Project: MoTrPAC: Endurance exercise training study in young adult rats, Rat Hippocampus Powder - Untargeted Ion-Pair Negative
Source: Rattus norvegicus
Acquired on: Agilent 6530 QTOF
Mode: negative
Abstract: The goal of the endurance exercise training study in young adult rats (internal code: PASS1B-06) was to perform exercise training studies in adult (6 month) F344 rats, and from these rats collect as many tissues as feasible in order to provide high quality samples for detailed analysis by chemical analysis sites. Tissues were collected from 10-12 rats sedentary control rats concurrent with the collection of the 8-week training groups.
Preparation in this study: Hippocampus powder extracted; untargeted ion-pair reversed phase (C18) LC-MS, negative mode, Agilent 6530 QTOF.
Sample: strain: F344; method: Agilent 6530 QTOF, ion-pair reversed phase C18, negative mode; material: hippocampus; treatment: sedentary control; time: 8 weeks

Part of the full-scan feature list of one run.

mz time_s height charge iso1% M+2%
1051.058 842 1.0e3 - - -
1015.043 842 1.0e3 - - -
715.028 842 1.0e3 - - -
571.853 843 3.0e3 - - -
486.876 843 2.4e3 - - -
1053.045 843 1.8e3 - - -
991.050 843 1.3e3 - - -
407.267 843 1.3e3 - - -
854.053 843 1.2e3 - - -
993.044 843 1.1e3 - - -
894.060 843 1.1e3 - - -
913.039 843 9.8e2 - - -
826.058 843 9.6e2 - - -
763.017 843 9.6e2 - - -
1124.045 843 9.3e2 - - -
837.035 843 9.3e2 - - -
1183.055 844 2.3e3 - - -
1173.058 844 2.0e3 - - -
1153.063 844 1.7e3 - - -
1195.056 844 1.7e3 - - -
1067.043 844 1.7e3 - - -
1163.066 844 1.6e3 1 79 -
1117.047 844 1.5e3 - - -
1011.045 844 1.3e3 - - -
928.063 844 1.1e3 - - -
727.037 844 1.1e3 - - -
1130.064 844 1.1e3 - - -
1182.081 844 1.1e3 - - -
402.297 844 1.0e3 - - -
920.053 844 1.0e3 - - -
1091.045 845 1.9e3 - - -
1109.050 845 1.7e3 - - -
551.030 845 1.2e3 - - -
1144.054 845 1.1e3 - - -
1086.056 845 1.0e3 - - -
762.050 845 1.0e3 - - -
1034.024 846 1.2e3 - - -
870.046 846 1.2e3 - - -
948.042 846 9.9e2 - - -
1177.048 847 2.3e3 - - -
1099.054 847 2.0e3 1 57 -
1185.053 847 2.0e3 - - -
1111.050 847 1.8e3 - - -
1145.050 847 1.8e3 - - -
1081.045 847 1.7e3 - - -
1051.039 847 1.5e3 - - -
1027.040 847 1.4e3 - - -
1047.034 847 1.3e3 - - -
967.045 847 1.2e3 - - -
1017.051 847 1.1e3 - - -
390.312 847 1.1e3 - - -
1001.056 847 1.1e3 - - -
902.041 847 9.3e2 - - -
953.046 849 2.4e3 - - -
1165.051 849 2.2e3 - - -
1057.046 849 1.8e3 - - -
1073.043 849 1.8e3 - - -
1026.059 849 1.1e3 - - -
1028.060 849 1.0e3 - - -
1038.026 850 2.9e3 - - -
1187.058 850 2.0e3 - - -
544.280 850 1.9e3 1 51 -
1155.062 850 1.9e3 1 69 -
1143.054 850 1.8e3 - - -
1119.054 850 1.8e3 - - -
1041.042 850 1.8e3 - - -
1178.072 850 1.8e3 - - -
1151.059 850 1.8e3 - - -
1079.048 850 1.6e3 - - -
1075.043 850 1.5e3 - - -
485.279 850 1.5e3 - - -
1168.075 850 1.5e3 - - -
1062.054 850 1.5e3 - - -
1060.046 850 1.4e3 - - -
1021.039 850 1.4e3 - - -
1090.060 850 1.4e3 - - -
961.033 850 1.3e3 - - -
1005.047 850 1.3e3 1 97 -
1022.057 850 1.2e3 - - -
593.021 850 1.1e3 - - -
143.992 850 1.1e3 - - -
969.026 850 1.0e3 - - -
955.030 850 9.4e2 - - -
472.258 851 2.3e3 - - -
1153.049 851 2.1e3 - - -
496.312 851 2.0e3 - - -
1191.058 851 1.8e3 1 82 -
1065.041 851 1.7e3 - - -
999.037 851 1.7e3 1 69 -
1101.048 851 1.7e3 - - -
573.312 851 1.5e3 - - -
1094.064 851 1.5e3 - - -
1110.062 851 1.5e3 - - -
1054.057 851 1.5e3 - - -
1150.072 851 1.5e3 - - -
1158.071 851 1.4e3 - - -
1052.062 851 1.4e3 - - -
919.034 851 1.4e3 - - -
992.047 851 1.3e3 - - -
1015.036 851 1.3e3 - - -
1020.041 851 1.2e3 - - -
998.052 851 1.2e3 - - -
1012.059 851 1.2e3 - - -
1050.053 851 1.2e3 - - -
950.057 851 1.1e3 - - -
988.061 851 1.0e3 - - -
390.000 851 1.0e3 - - -
956.046 851 9.8e2 - - -
467.287 852 3.4e3 - - -
1138.067 852 1.8e3 - - -
1129.049 852 1.8e3 - - -
1115.046 852 1.8e3 - - -
1043.050 852 1.7e3 - - -
1036.047 852 1.7e3 - - -
1174.067 852 1.5e3 - - -
1184.077 852 1.5e3 - - -
1072.064 852 1.5e3 - - -
1088.059 852 1.4e3 - - -
1092.066 852 1.4e3 - - -
997.032 852 1.4e3 - - -
1003.033 852 1.3e3 - - -
1084.064 852 1.3e3 - - -
937.035 852 1.2e3 1 90 79
554.008 852 1.2e3 - - -
995.036 852 1.2e3 - - -
511.018 852 9.5e2 - - -
468.286 853 2.4e3 1 45 -
391.290 853 2.1e3 - - -
1089.042 853 2.0e3 - - -
1113.057 853 1.9e3 - - -
1039.037 853 1.8e3 - - -
1069.047 853 1.8e3 1 72 -
1033.040 853 1.8e3 1 63 -
1127.054 853 1.8e3 - - -
1135.053 853 1.7e3 - - -
1107.047 853 1.7e3 - - -
1014.054 853 1.7e3 - - -
1085.057 853 1.7e3 - - -
1188.065 853 1.6e3 - - -
1045.044 853 1.6e3 - - -
982.037 853 1.6e3 - - -
1166.057 853 1.5e3 - - -
1058.062 853 1.5e3 - - -
973.037 853 1.5e3 - - -
976.042 853 1.4e3 - - -
1016.051 853 1.3e3 - - -
512.306 853 1.3e3 - - -
1059.043 853 1.3e3 - - -
1074.056 853 1.3e3 - - -
991.035 853 1.2e3 - - -
960.047 853 1.1e3 - - -
1024.053 853 1.1e3 - - -
542.318 853 9.9e2 - - -
1181.054 854 2.1e3 - - -
1169.057 854 2.1e3 - - -
1171.058 854 2.0e3 1 78 -
1146.064 854 2.0e3 1 94 -
1193.052 854 1.9e3 - - -
1097.047 854 1.9e3 - - -
1131.053 854 1.8e3 - - -
1152.060 854 1.8e3 - - -
1093.053 854 1.7e3 - - -
1144.063 854 1.7e3 - - -
472.003 854 1.7e3 - - -
1139.055 854 1.7e3 1 107 -
1049.043 854 1.7e3 - - -
1022.043 854 1.7e3 - - -
1168.056 854 1.7e3 - - -
1083.044 854 1.6e3 - - -
1134.064 854 1.6e3 - - -
1063.045 854 1.4e3 1 94 -
1031.037 854 1.4e3 - - -
1118.059 854 1.3e3 - - -
1080.053 854 1.3e3 - - -
934.035 854 1.1e3 - - -
959.036 854 1.1e3 - - -
958.042 854 1.0e3 - - -
481.301 854 9.3e2 - - -
656.831 855 4.2e3 - - -
484.277 855 3.2e3 - - -
739.397 855 2.7e3 - - -
572.310 855 2.6e3 - - -
1176.068 855 2.1e3 - - -
1197.058 855 2.1e3 - - -
1103.050 855 2.0e3 1 79 88
1077.051 855 2.0e3 - - -
1121.051 855 1.9e3 - - -
824.372 855 1.9e3 - - -
1175.056 855 1.7e3 - - -
1095.050 855 1.6e3 1 91 -
1162.064 855 1.6e3 - - -
1068.062 855 1.5e3 - - -
1076.062 855 1.4e3 - - -
225.186 855 1.4e3 - - -
986.048 855 1.3e3 - - -
1010.040 855 1.3e3 - - -
987.031 855 1.3e3 - - -
415.353 855 1.2e3 - - -
957.027 855 1.2e3 - - -
686.209 855 1.1e3 - - -
989.040 856 1.4e3 - - -
1073.008 857 1.8e3 - - -
1148.046 857 1.7e3 - - -
1012.042 857 1.7e3 - - -
1037.022 857 1.4e3 - - -
993.010 857 1.2e3 - - -
862.034 857 1.0e3 - - -
467.273 858 3.5e3 - - -
571.839 858 3.2e3 - - -
953.014 858 2.2e3 - - -
434.275 858 2.2e3 - - -
1175.010 858 2.1e3 - - -
1064.020 858 1.9e3 - - -
1088.035 858 1.9e3 - - -
387.015 858 1.7e3 - - -
1057.011 858 1.7e3 - - -
1189.025 858 1.7e3 - - -
1193.023 858 1.5e3 - - -
1046.014 858 1.5e3 - - -
1024.015 858 1.5e3 - - -
1006.016 858 1.5e3 - - -
990.011 858 1.4e3 - - -
966.003 858 1.4e3 - - -
402.286 858 9.8e2 - - -
656.814 859 3.8e3 - - -
1123.000 859 2.2e3 - - -
1040.017 859 2.0e3 - - -
1044.018 859 1.8e3 - - -
1161.015 859 1.8e3 - - -
1137.007 859 1.8e3 - - -
1026.012 859 1.8e3 - - -
1135.018 859 1.8e3 - - -
1092.023 859 1.7e3 - - -
1171.015 859 1.7e3 1 102 -
1054.030 859 1.7e3 - - -
1084.013 859 1.7e3 - - -
1101.002 859 1.7e3 - - -
1095.013 859 1.6e3 - - -
1103.011 859 1.6e3 - - -
928.004 859 1.3e3 - - -
952.005 859 1.1e3 - - -
927.002 859 1.0e3 - - -
553.991 859 1.0e3 - - -
1085.017 860 2.0e3 - - -
1159.016 860 1.9e3 - - -
1177.015 860 1.9e3 - - -
1100.024 860 1.8e3 - - -
1039.008 860 1.8e3 - - -
1068.024 860 1.8e3 - - -
1157.022 860 1.7e3 - - -
1020.020 860 1.7e3 - - -
1183.019 860 1.7e3 1 107 99
1120.022 860 1.7e3 - - -
1125.014 860 1.7e3 - - -
1035.011 860 1.7e3 1 97 -
1151.021 860 1.6e3 - - -
1077.019 860 1.6e3 - - -
1048.011 860 1.6e3 1 92 110
1067.021 860 1.5e3 - - -
1051.002 860 1.5e3 - - -
1030.020 860 1.5e3 - - -
1075.014 860 1.5e3 - - -
988.998 860 1.3e3 - - -
988.015 860 1.3e3 - - -
1017.017 860 1.2e3 - - -
1013.011 860 1.1e3 - - -
959.006 860 1.0e3 - - -
115.918 860 1.0e3 - - -
931.009 860 9.4e2 - - -
1112.019 861 2.1e3 1 89 -
1188.027 861 1.9e3 - - -
1022.008 861 1.9e3 1 85 -
1117.009 861 1.8e3 - - -
1008.009 861 1.8e3 - - -
1028.010 861 1.7e3 - - -
1194.027 861 1.7e3 - - -
1072.994 861 1.7e3 - - -
1058.016 861 1.6e3 1 99 -
1032.013 861 1.6e3 1 75 -
1111.010 861 1.6e3 - - -
1129.012 861 1.5e3 - - -
1119.013 861 1.5e3 - - -
498.279 861 1.4e3 - - -
141.013 861 1.3e3 - - -
994.998 861 1.3e3 - - -
945.998 861 1.2e3 - - -
919.993 861 9.6e2 - - -
774.992 862 3.8e3 - - -
347.140 862 3.6e3 - - -
859.968 862 3.1e3 - - -
531.288 862 3.0e3 - - -
1029.921 862 2.3e3 - - -
1153.011 862 2.1e3 1 81 -
1178.035 862 2.1e3 - - -
998.016 862 2.1e3 - - -
1162.024 862 2.0e3 - - -
1114.893 862 1.9e3 - - -
1136.025 862 1.8e3 - - -
1089.010 862 1.8e3 1 96 -
1146.040 862 1.7e3 - - -
553.271 862 1.7e3 - - -
570.314 862 1.6e3 - - -
1015.006 862 1.5e3 - - -
942.016 862 1.3e3 - - -
1095.115 862 1.3e3 - - -
965.006 862 1.1e3 - - -
493.320 862 1.1e3 - - -
898.009 862 9.7e2 - - -
484.264 863 4.5e3 - - -
944.958 863 2.3e3 - - -
755.225 863 2.3e3 - - -
1122.024 863 2.1e3 - - -
1156.032 863 2.1e3 - - -
1128.031 863 2.1e3 - - -
1126.024 863 2.0e3 - - -
1106.023 863 2.0e3 - - -
1164.036 863 2.0e3 - - -
840.202 863 1.9e3 - - -
1098.019 863 1.9e3 - - -
1180.045 863 1.9e3 - - -
1082.023 863 1.8e3 - - -
1198.037 863 1.8e3 - - -
1012.027 863 1.8e3 - - -
1066.015 863 1.8e3 - - -
1165.022 863 1.8e3 1 111 88
1071.011 863 1.7e3 - - -
925.172 863 1.7e3 - - -
471.991 863 1.6e3 - - -
429.142 863 1.5e3 - - -
1027.005 863 1.5e3 - - -
1079.018 863 1.4e3 - - -
112.984 863 1.4e3 - - -
978.008 863 1.4e3 - - -
1115.012 863 1.4e3 - - -
1010.155 863 1.4e3 - - -
587.314 863 1.4e3 - - -
991.004 863 1.2e3 - - -
764.496 863 1.2e3 - - -
932.004 863 1.2e3 - - -
554.282 863 1.2e3 - - -
972.021 863 1.2e3 - - -
955.007 863 1.1e3 - - -
1007.005 863 1.1e3 - - -
947.014 863 1.1e3 - - -
389.990 863 1.1e3 - - -
915.999 863 1.1e3 1 77 72
925.013 863 1.0e3 - - -
560.264 863 1.0e3 - - -
930.006 863 9.7e2 - - -
948.994 863 9.6e2 - - -
1061.008 864 1.7e3 - - -
1012.010 864 1.5e3 - - -
994.008 864 1.5e3 - - -
1037.009 864 1.4e3 - - -
1021.004 864 1.2e3 - - -
1000.995 864 1.1e3 - - -
946.992 864 9.8e2 - - -
472.248 865 2.0e3 - - -
1096.028 865 2.0e3 - - -
231.937 865 2.0e3 - - -
1114.032 865 1.9e3 - - -
1144.035 865 1.9e3 - - -
1168.028 865 1.9e3 - - -
563.347 865 1.9e3 - - -
1148.020 865 1.8e3 1 104 -
1004.016 865 1.7e3 - - -
1195.021 865 1.6e3 - - -
574.298 865 1.2e3 - - -
872.205 865 1.2e3 - - -
968.012 865 1.2e3 - - -
941.007 865 1.1e3 - - -
702.256 865 1.1e3 - - -
900.000 865 1.1e3 - - -
952.017 865 1.0e3 - - -
551.019 865 1.0e3 - - -
557.304 865 9.4e2 - - -
891.977 866 3.4e3 1 40 -
544.266 866 3.3e3 - - -
379.149 866 2.7e3 - - -
1146.897 866 2.2e3 - - -
1048.031 866 2.1e3 - - -
1130.032 866 2.1e3 - - -
1118.024 866 2.0e3 - - -
801.964 866 2.0e3 - - -
648.323 866 1.9e3 - - -
1186.036 866 1.9e3 1 82 -
1174.022 866 1.9e3 - - -
1052.017 866 1.8e3 - - -
1184.035 866 1.8e3 - - -
1078.006 866 1.6e3 - - -
1070.034 866 1.5e3 - - -
412.308 866 1.5e3 - - -
934.013 866 1.4e3 - - -
960.016 866 1.4e3 - - -
1042.159 866 1.1e3 - - -
1019.004 866 1.1e3 - - -
618.286 866 1.1e3 - - -
365.227 866 1.1e3 - - -
1127.127 866 1.0e3 - - -
1084.028 867 2.1e3 - - -
